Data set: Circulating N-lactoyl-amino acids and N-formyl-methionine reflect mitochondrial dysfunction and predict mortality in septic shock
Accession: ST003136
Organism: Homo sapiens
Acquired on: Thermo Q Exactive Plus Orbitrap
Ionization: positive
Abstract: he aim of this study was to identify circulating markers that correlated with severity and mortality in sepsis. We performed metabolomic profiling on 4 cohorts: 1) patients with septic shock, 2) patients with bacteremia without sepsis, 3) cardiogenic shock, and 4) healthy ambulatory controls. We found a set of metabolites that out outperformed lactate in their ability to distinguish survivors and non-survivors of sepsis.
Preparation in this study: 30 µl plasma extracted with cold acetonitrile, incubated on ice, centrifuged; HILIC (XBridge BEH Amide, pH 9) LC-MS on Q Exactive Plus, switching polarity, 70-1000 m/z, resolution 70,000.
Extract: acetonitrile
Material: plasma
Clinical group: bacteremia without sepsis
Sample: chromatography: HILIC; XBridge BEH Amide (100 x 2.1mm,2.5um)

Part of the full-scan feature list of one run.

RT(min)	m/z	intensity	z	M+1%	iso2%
2.35	251.128	7.3e4	-	-	-
2.35	154.050	4.6e4	-	-	-
2.35	844.522	4.1e4	-	-	-
2.35	595.349	3.8e4	-	-	-
2.37	482.360	8.7e5	1	25	-
2.37	558.295	2.3e5	1	29	-
2.37	478.328	1.9e5	-	-	-
2.37	449.309	1.9e5	-	-	-
2.37	151.061	1.6e5	-	-	-
2.37	820.523	1.1e5	1	64	-
2.37	342.189	1.1e5	-	-	-
2.37	997.623	9.3e4	-	-	-
2.37	552.378	9.2e4	1	43	-
2.37	136.039	8.5e4	-	-	-
2.37	279.170	8.3e4	-	-	-
2.37	318.255	6.8e4	-	-	-
2.37	102.055	6.8e4	-	-	-
2.37	135.080	6.6e4	-	-	-
2.37	540.305	5.5e4	-	-	-
2.37	148.097	5.4e4	-	-	-
2.37	364.142	5.0e4	-	-	-
2.37	413.288	4.8e4	-	-	-
2.37	176.139	4.5e4	-	-	-
2.37	124.076	3.9e4	-	-	-
2.37	501.090	3.4e4	-	-	-
2.37	202.994	3.4e4	-	-	-
2.39	534.295	8.6e5	1	27	11
2.39	104.107	3.7e5	-	-	-
2.39	360.101	2.3e5	-	-	-
2.39	305.186	2.2e5	1	20	-
2.39	160.097	1.7e5	-	-	-
2.39	162.055	1.7e5	-	-	-
2.39	180.102	1.6e5	-	-	-
2.39	316.240	8.6e4	-	-	-
2.39	416.337	6.0e4	-	-	-
2.39	293.186	6.0e4	-	-	-
2.39	484.330	4.8e4	-	-	-
2.39	159.970	3.6e4	-	-	-
2.41	313.085	1.3e5	-	-	-
2.41	540.365	6.8e4	-	-	-
2.41	531.110	6.1e4	-	-	-
2.41	493.364	6.1e4	-	-	-
2.41	134.081	5.7e4	-	-	-
2.41	154.086	4.8e4	-	-	-
2.41	235.173	4.4e4	-	-	-
2.41	389.309	4.1e4	-	-	-
2.41	137.046	4.1e4	-	-	-
2.41	548.275	3.8e4	-	-	-
2.41	358.143	3.6e4	-	-	-
2.43	416.316	6.8e5	1	31	-
2.43	448.306	6.1e5	-	-	-
2.43	341.186	4.2e5	-	-	-
2.43	504.309	2.6e5	-	-	-
2.43	516.306	2.4e5	1	28	-
2.43	524.275	1.8e5	1	24	-
2.43	129.066	1.8e5	-	-	-
2.43	452.277	1.7e5	1	30	-
2.43	412.285	1.3e5	-	-	-
2.43	274.183	9.8e4	-	-	-
2.43	363.239	9.5e4	-	-	-
2.43	528.337	9.2e4	-	-	-
2.43	311.070	8.7e4	-	-	-
2.43	532.281	8.2e4	-	-	-
2.43	251.077	7.5e4	-	-	-
2.43	505.043	7.2e4	-	-	-
2.43	422.181	6.0e4	-	-	-
2.43	284.139	5.6e4	-	-	-
2.43	128.071	5.5e4	-	-	-
2.43	147.076	5.2e4	-	-	-
2.43	556.369	4.6e4	-	-	-
2.43	157.097	4.4e4	-	-	-
2.43	371.138	4.3e4	-	-	-
2.43	130.050	3.5e4	-	-	-
2.43	246.079	3.4e4	-	-	-
2.46	454.293	8.2e5	1	23	-
2.46	500.276	3.8e5	1	28	-
2.46	386.290	2.4e5	-	-	-
2.46	338.232	1.5e5	-	-	-
2.46	104.992	1.4e5	-	-	-
2.46	145.097	1.4e5	-	-	-
2.46	109.032	1.2e5	-	-	-
2.46	490.291	1.1e5	1	25	-
2.46	228.069	9.9e4	-	-	-
2.46	384.274	8.1e4	1	32	-
2.46	522.257	5.9e4	-	-	-
2.46	155.118	5.7e4	-	-	-
2.46	328.187	5.1e4	-	-	-
2.46	361.105	4.3e4	-	-	-
2.46	258.185	4.1e4	-	-	-
2.46	506.264	4.1e4	-	-	-
2.46	129.102	3.8e4	-	-	-
2.46	318.181	3.5e4	-	-	-
2.46	335.067	3.5e4	-	-	-
2.46	333.051	3.4e4	-	-	-
2.50	476.276	1.5e5	1	32	-
2.50	516.249	5.7e4	-	-	-
2.52	302.233	2.0e5	1	17	-
2.52	327.168	5.6e4	-	-	-
2.52	476.348	4.1e4	-	-	-
2.54	218.007	5.5e4	-	-	-
